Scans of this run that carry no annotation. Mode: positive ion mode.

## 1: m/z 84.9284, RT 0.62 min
(84.8373,0.04), (84.9295,1.00)

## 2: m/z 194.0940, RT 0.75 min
(109.0721,0.47), (128.9341,0.34), (134.9847,0.37), (135.0180,1.00), (136.0234,0.26), (137.0356,0.39), (137.0810,0.29), (139.0943,0.39),
(140.9254,0.31), (146.9519,0.38), (149.0761,0.26), (152.9263,0.47), (153.0390,0.30), (153.9264,0.34), (156.9652,0.45), (164.9888,0.37),
(176.0865,0.51), (182.9305,0.32)

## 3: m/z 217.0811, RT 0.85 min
(88.9226,0.19), (102.9398,0.33), (130.9743,0.19), (132.9603,0.26), (133.9036,1.00), (147.9691,0.19), (148.9904,0.26), (157.0030,0.28),
(162.1122,0.25), (164.9819,0.24), (174.0902,0.38), (176.9882,0.53), (186.9700,0.34), (188.9480,0.22), (188.9884,0.13), (192.0060,0.31),
(194.9837,0.36), (197.0336,0.30)

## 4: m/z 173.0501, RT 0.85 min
(80.9144,0.07), (84.9297,0.48), (87.9854,0.18), (103.9814,0.07), (119.0581,0.07), (125.9638,0.27), (127.0601,0.11), (131.9790,1.00),
(132.9030,0.10), (132.9816,0.08), (134.0459,0.09), (134.9865,0.10), (144.0538,0.06), (149.9464,0.08), (149.9895,0.69), (151.0010,0.09),
(154.9431,0.08)

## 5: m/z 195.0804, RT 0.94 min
(89.0298,0.23), (135.0181,1.00), (136.0231,0.19), (136.9094,0.19), (138.9712,0.22), (140.0418,0.23), (151.1244,0.18), (152.9969,0.20),
(156.9405,0.15), (167.0065,0.25), (177.0925,0.16), (195.0815,0.36)

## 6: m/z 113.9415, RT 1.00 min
(85.0363,0.17), (100.9147,1.00), (111.9997,0.23)

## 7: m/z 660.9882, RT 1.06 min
(82.9885,0.40), (260.1595,0.38), (279.8359,0.56), (291.1402,0.37), (405.8261,0.42), (482.7103,0.44), (504.7834,0.36), (506.9108,0.47),
(512.0409,0.47), (513.7405,0.64), (542.7960,0.65), (552.9928,0.38), (561.9578,0.38), (574.4638,0.62), (580.7596,0.36), (622.0346,1.00),
(626.3759,0.37), (660.9816,0.99)

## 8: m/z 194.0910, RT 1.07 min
(84.9296,0.97), (116.9031,0.61), (128.9948,0.56), (130.9758,0.65), (133.0789,0.48), (135.0194,0.58), (144.9380,0.48), (148.9649,0.56),
(148.9927,1.00), (152.9215,0.56), (152.9899,0.73), (153.9197,0.47), (160.9608,0.90), (169.0621,0.47), (170.9516,0.52), (171.0146,0.71),
(180.9482,0.63)

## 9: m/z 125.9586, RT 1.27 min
(75.0107,0.05), (84.9293,1.00), (102.9444,0.13)

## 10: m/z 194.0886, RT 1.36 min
(84.9277,0.49), (99.0128,0.24), (103.0301,0.24), (121.0777,0.16), (122.0357,0.25), (126.9307,0.19), (127.9371,0.20), (128.9113,0.14),
(130.9761,0.38), (133.0638,0.17), (134.8665,0.19), (135.0236,0.30), (136.9080,0.41), (142.9516,0.20), (153.9276,0.39), (176.9898,1.00),
(177.9624,0.21), (186.9065,0.20)

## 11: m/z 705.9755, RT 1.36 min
(84.0495,0.04), (190.9962,0.03), (294.9287,0.03), (331.9491,0.03), (341.0163,0.03), (471.9924,0.03), (529.7410,0.03), (533.8491,0.02),
(536.8557,0.03), (573.1094,0.03), (602.0258,0.04), (622.0233,0.04), (630.8072,0.03), (636.6880,0.03), (644.0133,1.00), (645.0157,0.11),
(648.8667,0.03), (679.6953,0.04)

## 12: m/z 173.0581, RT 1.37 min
(82.9136,0.05), (84.9296,0.20), (87.9844,0.17), (103.9814,0.11), (115.0660,0.04), (127.0520,0.05), (128.9271,0.08), (131.8995,0.06),
(131.9480,0.07), (131.9781,1.00), (136.9043,0.08), (149.9187,0.06), (149.9894,0.53), (150.9536,0.09), (173.0595,0.32)

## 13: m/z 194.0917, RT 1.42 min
(106.9706,0.42), (107.9325,0.27), (109.9339,0.21), (135.0219,1.00), (135.8755,0.43), (136.0241,0.46), (137.9424,0.24), (151.9373,0.34),
(159.1147,0.60), (162.9939,0.36), (163.9488,0.46), (169.9506,0.25), (172.9577,0.45), (174.9530,0.34), (174.9734,0.33), (176.9782,0.25),
(183.0471,0.62)

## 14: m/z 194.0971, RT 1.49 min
(89.0271,0.08), (108.9676,0.13), (121.0493,0.07), (130.9738,0.09), (135.0197,0.32), (136.0961,0.10), (136.9116,0.05), (140.9388,0.08),
(141.8972,0.05), (151.0478,0.11), (154.0395,0.09), (154.9396,0.07), (177.8945,0.07), (194.0985,1.00)

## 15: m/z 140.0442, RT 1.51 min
(95.9442,0.08), (99.9071,0.08), (113.9349,0.08), (116.9398,0.17), (117.9188,0.12), (123.0971,0.14), (140.0468,1.00)

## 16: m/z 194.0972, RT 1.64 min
(86.9240,0.11), (107.0445,0.04), (125.9504,0.08), (133.0646,0.05), (135.0191,0.58), (136.0287,0.07), (138.9314,0.05), (148.9628,0.06),
(152.9297,0.10), (152.9408,0.09), (164.9659,0.07), (174.9617,0.06), (176.9155,0.05), (176.9886,0.05), (177.8977,0.08), (194.0989,1.00)

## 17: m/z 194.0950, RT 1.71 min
(89.0258,0.06), (106.0232,0.06), (112.0472,0.06), (116.9040,0.07), (116.9378,0.07), (135.0186,0.30), (146.9166,0.06), (151.9480,0.06),
(152.9359,0.07), (152.9803,0.05), (153.9225,0.07), (156.9893,0.06), (160.8809,0.06), (164.9635,0.05), (176.9948,0.05), (178.0966,0.05),
(184.9794,0.06), (194.0986,1.00)

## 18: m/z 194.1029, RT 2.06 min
(84.9286,0.12), (107.0494,0.09), (112.9627,0.14), (128.9982,0.09), (131.0234,0.08), (135.0202,0.30), (136.0257,0.08), (136.0664,0.07),
(143.0292,0.07), (147.9685,0.07), (151.9265,0.07), (152.9257,0.07), (157.9698,0.11), (170.9475,0.06), (181.8973,0.08), (184.1302,0.07),
(184.8807,0.06), (194.1010,1.00)

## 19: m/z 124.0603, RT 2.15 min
(78.9531,0.08), (81.9080,0.10), (83.0272,0.07), (84.9306,0.39), (113.9306,0.07), (115.9177,0.12), (124.0626,1.00)

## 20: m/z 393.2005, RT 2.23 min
(101.9230,0.16), (120.9519,0.16), (173.0276,0.14), (236.2170,0.14), (269.9334,0.21), (280.9497,0.17), (310.3686,0.13), (311.1610,0.14),
(312.8596,0.15), (319.8652,0.15), (329.1649,0.20), (332.8654,0.12), (341.4217,0.15), (348.9984,0.17), (360.0024,0.22), (362.8669,0.16),
(377.1811,0.13), (393.2009,1.00)

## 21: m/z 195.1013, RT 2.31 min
(84.9289,0.20), (107.0205,0.43), (108.9524,0.36), (109.9307,0.14), (110.9478,0.11), (130.9745,0.22), (132.9435,0.23), (133.0615,0.26),
(135.0182,1.00), (136.8988,0.22), (141.9454,0.23), (148.9881,0.16), (150.9666,0.30), (154.9971,0.20), (163.0883,0.18), (165.0309,0.11),
(176.9672,0.21), (195.0979,0.37)

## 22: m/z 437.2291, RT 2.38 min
(126.9608,0.10), (173.9492,0.13), (175.8835,0.11), (198.9269,0.10), (203.8327,0.09), (256.9061,0.09), (269.9280,0.13), (299.9950,0.12),
(306.9327,0.12), (347.8152,0.12), (355.9437,0.13), (358.3454,0.10), (376.8960,0.11), (380.1686,0.13), (401.9584,0.13), (411.4402,0.12),
(411.8623,0.12), (437.2265,1.00)

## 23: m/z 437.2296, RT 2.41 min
(136.9023,0.10), (167.0159,0.08), (170.8911,0.08), (205.0192,0.08), (238.8751,0.08), (249.3130,0.08), (260.0503,0.11), (280.8900,0.09),
(318.9831,0.09), (320.9051,0.08), (345.2262,0.09), (357.8916,0.11), (359.2957,0.09), (361.3698,0.10), (385.8886,0.10), (405.0095,0.09),
(414.9517,0.09), (437.2296,1.00)

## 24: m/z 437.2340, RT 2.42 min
(82.9924,0.07), (83.0549,0.16), (99.9519,0.12), (164.0634,0.08), (184.9437,0.09), (269.9985,0.09), (279.0736,0.08), (288.8018,0.13),
(340.8553,0.09), (360.1196,0.09), (391.9793,0.08), (396.8564,0.09), (416.2294,0.12), (423.0477,0.11), (424.8113,0.10), (425.4548,0.10),
(434.8016,0.08), (437.2331,1.00)

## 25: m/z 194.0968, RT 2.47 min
(82.9865,0.05), (84.9284,0.05), (99.9562,0.15), (108.9301,0.05), (113.0309,0.06), (130.9718,0.10), (133.0607,0.05), (134.9156,0.05),
(135.0195,0.36), (136.0126,0.05), (142.0581,0.05), (149.1100,0.05), (152.9369,0.05), (153.0864,0.08), (163.0379,0.06), (164.9625,0.06),
(165.9741,0.05), (194.1002,1.00)

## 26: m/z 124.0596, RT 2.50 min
(81.8975,0.05), (83.0307,0.11), (84.9344,0.10), (92.9548,0.09), (99.9176,0.10), (105.9759,0.09), (107.0402,0.07), (124.0617,1.00)

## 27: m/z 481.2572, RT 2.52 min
(80.9162,0.08), (173.0327,0.11), (216.0015,0.08), (308.0248,0.09), (318.9717,0.09), (337.0145,0.08), (371.8552,0.08), (374.8752,0.09),
(377.4474,0.12), (377.9805,0.08), (390.7050,0.09), (413.9782,0.09), (415.4029,0.12), (420.9217,0.10), (422.9698,0.11), (424.8889,0.09),
(435.2847,0.10), (481.2589,1.00)

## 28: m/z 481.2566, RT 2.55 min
(114.8916,0.04), (133.0632,0.05), (206.9461,0.04), (211.0585,0.06), (280.0020,0.05), (320.8748,0.05), (323.2766,0.05), (328.9286,0.07),
(352.9249,0.07), (372.4485,0.06), (377.4177,0.06), (382.9359,0.05), (384.4654,0.06), (424.3754,0.07), (430.4312,0.05), (442.4425,0.05),
(449.2216,0.05), (481.2570,1.00)

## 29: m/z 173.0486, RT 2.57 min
(84.9054,0.04), (84.9295,0.08), (87.9838,0.05), (90.8732,0.06), (95.0420,0.07), (98.9758,0.19), (118.9573,0.07), (121.9917,0.07),
(125.9611,0.06), (131.9045,0.15), (131.9789,0.68), (137.1084,0.06), (143.9762,0.11), (149.9226,0.13), (149.9922,1.00), (150.9810,0.05),
(151.9145,0.07), (153.9362,0.07)

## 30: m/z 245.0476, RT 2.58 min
(110.9744,0.09), (124.0667,0.08), (135.0524,0.08), (144.9619,0.06), (150.9832,0.11), (156.9904,0.06), (160.0589,0.10), (160.9897,0.06),
(180.9304,0.07), (186.9865,0.07), (195.9510,0.06), (198.9382,0.07), (201.1257,0.08), (202.1216,0.08), (204.8777,0.07), (204.9132,0.10),
(213.9395,0.14), (245.0471,1.00)

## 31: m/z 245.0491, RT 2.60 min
(80.9171,0.10), (109.0348,0.11), (121.9869,0.12), (130.9741,0.09), (145.0083,0.10), (173.0289,0.11), (181.0383,0.11), (184.9947,0.10),
(188.0569,0.10), (194.8874,0.14), (201.0612,0.12), (201.1671,0.09), (207.0070,0.15), (212.1117,0.09), (215.0354,0.20), (222.9889,0.15),
(233.0167,0.12), (245.0492,1.00)

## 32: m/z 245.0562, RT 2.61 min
(112.9625,0.67), (114.9820,0.62), (125.9619,0.62), (145.0671,0.57), (158.9541,0.50), (166.9827,0.45), (169.0679,0.88), (176.9900,0.72),
(186.7949,0.57), (195.0652,0.69), (196.1393,1.00), (202.8571,0.67), (202.9276,0.55), (219.9309,0.60), (222.8867,0.69), (222.9931,0.95),
(226.1777,0.53), (227.9668,0.59)

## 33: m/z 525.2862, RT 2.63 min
(80.9164,0.11), (136.0383,0.12), (138.9780,0.11), (309.8629,0.11), (312.8215,0.14), (323.0649,0.10), (325.0418,0.12), (350.8925,0.10),
(362.8137,0.11), (364.9284,0.11), (371.9259,0.13), (374.9336,0.10), (400.8467,0.11), (428.4946,0.10), (430.8590,0.13), (451.0575,0.11),
(463.0727,0.11), (525.2809,1.00)

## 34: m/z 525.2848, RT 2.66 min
(195.0358,0.06), (227.0034,0.07), (250.8223,0.06), (413.0622,0.11), (428.4676,0.07), (438.8603,0.07), (441.8931,0.07), (450.0015,0.06),
(454.9244,0.06), (462.4584,0.07), (463.4461,0.07), (484.8803,0.06), (488.9589,0.08), (494.0017,0.06), (507.5431,0.07), (523.1929,0.08),
(523.2504,0.06), (525.2865,1.00)

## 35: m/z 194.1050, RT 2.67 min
(84.9265,0.38), (111.9793,0.11), (112.9624,0.15), (122.9817,0.15), (132.8757,0.13), (133.0646,0.26), (134.9131,0.23), (135.0193,1.00),
(136.0236,0.20), (136.9069,0.16), (143.9709,0.18), (152.9232,0.20), (153.0341,0.23), (153.9164,0.18), (154.9609,0.15), (172.9971,0.12),
(183.8911,0.22), (188.9567,0.25)

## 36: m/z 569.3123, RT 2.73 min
(208.8832,0.13), (241.1027,0.11), (251.0803,0.08), (253.0602,0.09), (281.9491,0.08), (322.9807,0.10), (324.9431,0.09), (394.8896,0.10),
(436.9264,0.12), (443.6841,0.09), (470.4081,0.10), (479.9136,0.09), (508.8389,0.10), (508.8889,0.10), (509.8763,0.11), (518.8752,0.09),
(548.0550,0.10), (569.3132,1.00)

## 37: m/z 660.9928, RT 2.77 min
(90.9964,0.66), (140.0463,0.60), (239.0478,0.60), (269.0713,0.60), (321.3299,0.97), (332.7756,0.60), (396.9104,0.60), (429.1158,0.55),
(480.2035,0.74), (508.8674,0.63), (520.7969,0.60), (572.2963,1.00), (602.8137,0.57), (612.8931,0.57), (615.9553,0.57), (619.0001,0.69),
(641.0134,0.63), (659.3011,0.69)

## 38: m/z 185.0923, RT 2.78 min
(89.0127,0.55), (98.9456,0.45), (100.9208,0.38), (109.0364,0.42), (112.0482,0.65), (117.9556,0.68), (120.9724,0.47), (124.0191,0.59),
(130.9768,1.00), (131.9033,0.42), (139.9647,0.42), (142.9413,0.43), (146.0845,0.39), (156.9397,0.40), (156.9939,0.50), (158.9865,0.39),
(160.9470,0.38), (161.9967,0.39)

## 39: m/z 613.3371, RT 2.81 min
(199.0034,0.07), (208.8513,0.08), (247.0867,0.07), (333.9452,0.09), (347.8161,0.07), (428.7970,0.09), (442.8135,0.07), (461.7453,0.07),
(471.0257,0.07), (496.9886,0.07), (506.8198,0.07), (513.1301,0.11), (519.9741,0.07), (564.8915,0.09), (595.3788,0.08), (610.3451,0.09),
(611.2305,0.07), (613.3418,1.00)

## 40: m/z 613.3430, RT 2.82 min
(174.0299,0.08), (240.1136,0.11), (251.8737,0.09), (262.8739,0.09), (273.9352,0.09), (285.1298,0.09), (295.1131,0.08), (300.7749,0.12),
(331.4027,0.10), (358.9344,0.13), (372.8586,0.09), (544.3130,0.12), (548.8924,0.11), (553.9835,0.09), (557.7701,0.10), (559.9265,0.11),
(611.3499,0.10), (613.3401,1.00)

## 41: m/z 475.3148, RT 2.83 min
(89.0187,0.10), (123.0583,0.10), (138.9827,0.16), (140.8951,0.12), (146.9538,0.11), (159.8749,0.12), (173.0940,0.13), (194.9606,0.11),
(214.8864,0.16), (264.9073,0.10), (292.8862,0.20), (304.8821,0.10), (367.2442,0.11), (378.8445,0.12), (403.0063,0.09), (432.7854,0.11),
(463.8128,0.13), (475.3188,1.00)

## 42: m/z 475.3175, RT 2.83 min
(123.0576,0.21), (137.0786,0.12), (196.9998,0.12), (221.0222,0.12), (230.8706,0.11), (251.3042,0.12), (297.9379,0.11), (385.1700,0.13),
(395.0100,0.11), (401.7603,0.11), (411.8701,0.11), (416.4971,0.11), (421.8967,0.11), (433.8963,0.11), (437.9469,0.11), (441.5343,0.13),
(471.0205,0.11), (475.3199,1.00)

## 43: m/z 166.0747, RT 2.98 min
(84.9289,1.00), (100.9617,0.03), (102.9444,0.10), (123.9999,0.04), (125.0567,0.03), (125.9611,0.52), (130.9800,0.04), (140.0087,0.03),
(142.9793,0.03), (143.9711,0.12), (144.9524,0.02), (145.0956,0.03), (147.8761,0.03), (148.9255,0.03), (160.9897,0.02), (161.9892,0.07),
(166.0724,0.04)

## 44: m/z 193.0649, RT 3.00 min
(99.9587,0.18), (112.9633,0.17), (118.9741,0.23), (120.9963,0.24), (125.0447,0.21), (131.9795,0.17), (133.9354,0.21), (134.9410,0.25),
(135.0206,1.00), (137.9186,0.22), (146.9496,0.21), (152.9427,0.19), (164.9689,0.31), (169.9239,0.17), (176.9996,0.20), (178.9747,0.18),
(179.8901,0.26), (193.0633,0.48)

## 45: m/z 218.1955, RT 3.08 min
(88.0449,0.09), (106.9529,0.14), (107.0018,0.10), (109.0717,0.12), (111.0536,0.11), (117.0733,0.20), (125.9620,0.10), (149.0360,0.10),
(152.9090,0.10), (162.9691,0.13), (166.8875,0.09), (168.9901,0.10), (176.0928,0.19), (176.9898,0.23), (180.8819,0.10), (181.0255,0.14),
(202.9796,0.13), (218.1958,1.00)

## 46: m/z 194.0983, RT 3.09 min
(82.0457,0.07), (89.0303,0.06), (105.0056,0.06), (107.9301,0.05), (125.0738,0.07), (132.9593,0.09), (135.0206,0.19), (147.0932,0.04),
(151.9175,0.05), (152.8913,0.04), (152.9282,0.12), (154.9333,0.05), (160.9665,0.05), (161.9588,0.04), (164.9622,0.05), (168.9228,0.05),
(194.0996,1.00)

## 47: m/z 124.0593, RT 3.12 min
(81.9052,0.04), (113.9333,0.14), (124.0610,1.00)

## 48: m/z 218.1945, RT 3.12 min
(88.0440,0.11), (140.8908,0.06), (154.9344,0.05), (166.9654,0.09), (171.9356,0.06), (172.2089,0.11), (174.0313,0.10), (174.8910,0.08),
(176.9842,0.05), (181.0353,0.13), (191.0469,0.17), (193.9688,0.12), (194.9555,0.12), (195.0009,0.15), (199.0727,0.10), (213.0633,0.10),
(218.1944,1.00)

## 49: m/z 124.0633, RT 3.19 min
(83.0309,0.07), (84.9294,0.10), (91.0142,0.11), (105.9765,0.10), (113.9363,0.10), (115.9414,0.06), (124.0606,1.00)

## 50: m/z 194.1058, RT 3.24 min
(99.9575,0.28), (123.0150,0.14), (125.0721,0.18), (130.9778,0.10), (135.0200,1.00), (136.0219,0.13), (153.0236,0.15), (158.9792,0.13),
(159.9861,0.15), (163.0542,0.20), (165.0111,0.13), (168.9943,0.15), (171.9929,0.15)

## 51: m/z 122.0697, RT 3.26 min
(79.9709,0.10), (81.9092,0.24), (95.0539,0.08), (103.9787,0.07), (109.9164,0.13), (112.9407,0.07), (113.9378,0.25), (122.0702,1.00)

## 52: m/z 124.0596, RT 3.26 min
(98.9083,0.08), (99.9181,0.16), (109.9153,0.05), (110.9281,0.08), (113.9380,0.17), (124.0619,1.00)

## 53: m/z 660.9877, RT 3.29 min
(147.0879,0.72), (156.9633,0.66), (247.8905,0.73), (285.9900,0.72), (316.9470,0.64), (347.0197,0.63), (416.8520,0.64), (437.0176,0.83),
(509.9690,0.69), (550.7873,0.73), (559.8865,0.66), (567.9277,0.70), (578.9052,0.66), (619.1202,0.64), (622.0472,0.78), (626.0702,0.63),
(638.7992,0.70), (660.9910,1.00)

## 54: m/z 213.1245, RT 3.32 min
(84.9280,0.20), (111.0109,0.11), (113.0380,0.04), (125.9621,0.17), (127.9100,0.04), (141.9311,0.05), (143.9756,0.03), (161.9860,0.06),
(166.9966,0.05), (177.1081,0.04), (182.0718,0.04), (191.0416,0.04), (195.1168,0.08), (195.8820,0.04), (200.0446,0.04), (201.0440,0.05),
(201.0748,0.05), (213.1253,1.00)

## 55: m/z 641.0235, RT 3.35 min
(203.9954,0.66), (228.9181,0.51), (292.8637,0.62), (345.9065,0.63), (390.7881,1.00), (418.8686,0.56), (452.9090,0.67), (454.9534,0.48),
(473.9391,0.49), (491.9522,0.68), (503.0253,0.51), (507.9478,0.51), (517.0073,0.56), (517.8101,0.58), (547.8381,0.52), (550.3857,0.49),
(555.0944,0.78), (586.3291,0.55)

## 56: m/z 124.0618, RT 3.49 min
(78.0068,0.06), (84.9294,0.07), (105.9763,0.05), (113.9386,0.10), (124.0606,1.00)

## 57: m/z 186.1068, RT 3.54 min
(84.9311,0.29), (99.0299,0.34), (101.9108,0.11), (118.9181,0.19), (127.0690,1.00), (128.0813,0.14), (134.9552,0.14), (136.9013,0.10),
(140.8938,0.11), (142.0370,0.11), (143.9751,0.21), (145.0831,0.37), (145.9070,0.11), (148.9901,0.11), (162.9662,0.12), (162.9889,0.13),
(163.0932,0.95), (181.9983,0.11)

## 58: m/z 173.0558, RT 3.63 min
(80.9587,0.05), (84.9020,0.06), (84.9333,0.07), (87.9841,0.07), (90.8726,0.06), (102.9237,0.05), (118.9616,0.07), (121.9922,0.11),
(129.9812,0.05), (131.0175,0.07), (131.9044,0.16), (131.9793,1.00), (149.9172,0.08), (149.9911,0.57), (154.9767,0.07), (158.9893,0.07),
(169.0517,0.11), (173.0567,0.40)

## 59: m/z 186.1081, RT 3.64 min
(84.9279,0.16), (97.0197,0.13), (98.9457,0.07), (117.9066,0.06), (127.0675,0.18), (127.9479,0.08), (135.9195,0.10), (142.9214,0.06),
(143.9729,0.12), (144.9704,0.12), (145.0816,0.51), (145.9037,0.07), (161.9496,0.09), (163.0933,1.00), (165.0469,0.11), (166.0294,0.06),
(169.0682,0.07), (181.1037,0.10)

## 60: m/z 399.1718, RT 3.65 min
(115.9352,0.19), (118.0610,0.14), (131.0427,0.13), (133.9454,0.20), (152.9887,0.14), (260.2355,0.12), (269.9275,0.12), (277.9973,0.11),
(326.8546,0.12), (331.9815,0.13), (335.9869,0.12), (345.9700,0.13), (352.9189,0.11), (356.7779,0.12), (361.3707,0.15), (363.2237,0.12),
(395.9625,0.12), (399.1742,1.00)

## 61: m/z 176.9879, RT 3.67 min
(84.9247,0.13), (98.9372,0.08), (100.9620,0.08), (121.0759,0.09), (124.9685,0.10), (128.9134,0.09), (130.9757,1.00), (138.0594,0.11),
(143.0636,0.09), (148.8824,0.11), (148.9900,0.26), (149.9938,0.07), (155.9700,0.20), (157.0461,0.09), (159.9410,0.07), (167.0018,0.12),
(175.0541,0.14), (176.9871,0.55)

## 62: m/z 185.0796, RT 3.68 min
(78.9856,0.09), (84.9295,0.39), (101.0139,0.10), (124.9676,0.10), (127.0691,0.27), (129.9576,0.11), (139.0911,0.09), (143.9742,0.10),
(144.9602,0.10), (145.0811,0.61), (145.9118,0.11), (161.0717,0.10), (161.9441,0.10), (161.9834,0.11), (163.0937,1.00), (163.9228,0.09),
(172.9275,0.10), (181.1046,0.13)

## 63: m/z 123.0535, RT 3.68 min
(95.9265,0.49), (99.9233,0.42), (100.9120,0.35), (112.0021,0.47), (113.9361,1.00), (114.9409,0.57), (116.9320,0.41), (123.0534,0.57)

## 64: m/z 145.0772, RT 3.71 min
(84.9261,0.07), (89.0118,0.07), (99.9961,0.07), (103.9265,0.06), (103.9810,0.86), (117.0118,0.07), (121.9931,1.00), (127.0678,0.14),
(127.9155,0.11), (133.0269,0.09)

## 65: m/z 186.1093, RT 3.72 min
(78.9899,0.15), (84.9283,0.14), (93.0094,0.17), (100.0324,0.10), (117.0514,0.15), (120.0063,0.11), (123.0559,0.11), (127.0691,0.45),
(128.9224,0.16), (141.1075,0.13), (145.0812,0.75), (145.9100,0.20), (146.9415,0.11), (159.0172,0.10), (163.0951,1.00), (163.9176,0.20),
(175.9501,0.12), (181.1058,0.30)

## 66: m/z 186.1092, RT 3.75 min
(81.0389,0.05), (84.9241,0.05), (99.0334,0.19), (105.9082,0.07), (116.9690,0.04), (118.9740,0.04), (121.0418,0.07), (125.9604,0.07),
(127.0697,0.45), (128.9273,0.07), (143.9744,0.12), (145.0798,0.50), (146.0804,0.07), (151.9810,0.04), (161.9608,0.05), (163.0938,1.00),
(183.9602,0.05), (186.1128,0.14)

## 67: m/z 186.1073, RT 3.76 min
(74.9939,0.18), (76.9731,0.07), (84.9276,0.10), (97.0398,0.07), (117.9028,0.07), (125.9448,0.09), (127.0705,0.57), (128.9225,0.13),
(140.8983,0.08), (144.9544,0.10), (145.0832,0.23), (145.9051,0.12), (146.0831,0.08), (163.0930,1.00), (164.0948,0.21), (173.0778,0.07),
(182.0558,0.07), (186.1098,0.22)

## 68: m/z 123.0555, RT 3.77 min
(81.9049,0.25), (90.9181,0.13), (95.0570,0.22), (95.9240,0.18), (99.9189,0.82), (109.9187,0.14), (110.9183,0.14), (113.9351,1.00),
(114.9366,0.16), (115.9169,0.15), (116.9061,0.12), (123.0585,0.76)

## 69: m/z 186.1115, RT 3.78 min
(74.9960,0.08), (75.9971,0.04), (84.9292,0.13), (99.0334,0.15), (102.9208,0.05), (117.0492,0.04), (125.9591,0.04), (127.0677,0.30),
(128.0701,0.05), (128.9290,0.04), (145.0812,0.57), (145.9315,0.04), (146.0837,0.10), (163.0923,1.00), (163.9187,0.12), (164.0969,0.11),
(181.1079,0.13), (186.1112,0.21)

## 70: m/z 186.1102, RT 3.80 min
(74.9940,0.20), (78.9762,0.05), (84.9291,0.06), (100.0348,0.04), (103.0293,0.11), (117.0466,0.04), (127.0688,0.44), (131.9509,0.05),
(143.0684,0.04), (143.9727,0.11), (145.0812,0.68), (161.9251,0.04), (163.0948,1.00), (164.0925,0.12), (181.1055,0.19), (181.9422,0.06),
(182.1022,0.04), (186.1095,0.19)

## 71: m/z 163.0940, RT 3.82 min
(84.9142,0.34), (110.0115,0.29), (116.9431,0.65), (128.0242,1.00), (137.0329,0.28), (139.0263,0.32), (140.0351,0.66), (140.9754,0.17),
(145.0873,0.34), (149.9524,0.28), (160.0513,0.27)

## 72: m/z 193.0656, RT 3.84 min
(76.9369,0.23), (83.9860,0.22), (130.9767,0.17), (135.0195,1.00), (139.9783,0.18), (144.9000,0.17), (146.9776,0.26), (148.8408,0.24),
(151.0913,0.21), (151.9232,0.21), (152.9266,0.22), (157.9006,0.27), (165.1081,0.19), (171.0474,0.30), (174.9567,0.20), (180.9692,0.20),
(182.0600,0.18), (183.0375,0.21)

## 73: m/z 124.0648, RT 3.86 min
(82.9070,0.07), (83.0564,0.12), (90.9193,0.07), (105.9769,0.09), (111.9119,0.09), (115.9360,0.06), (124.0615,1.00)

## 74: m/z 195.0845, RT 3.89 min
(76.9426,0.23), (83.9097,0.30), (96.9682,0.30), (103.9208,0.21), (107.0254,0.39), (109.0361,0.20), (109.9298,0.20), (125.0669,0.19),
(135.0197,0.89), (153.0063,0.50), (155.0736,0.13), (183.8938,0.12), (195.0809,1.00)

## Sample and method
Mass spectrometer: maXis
Run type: blank
Study: 20200205 FecalKit LCMS Evaluation
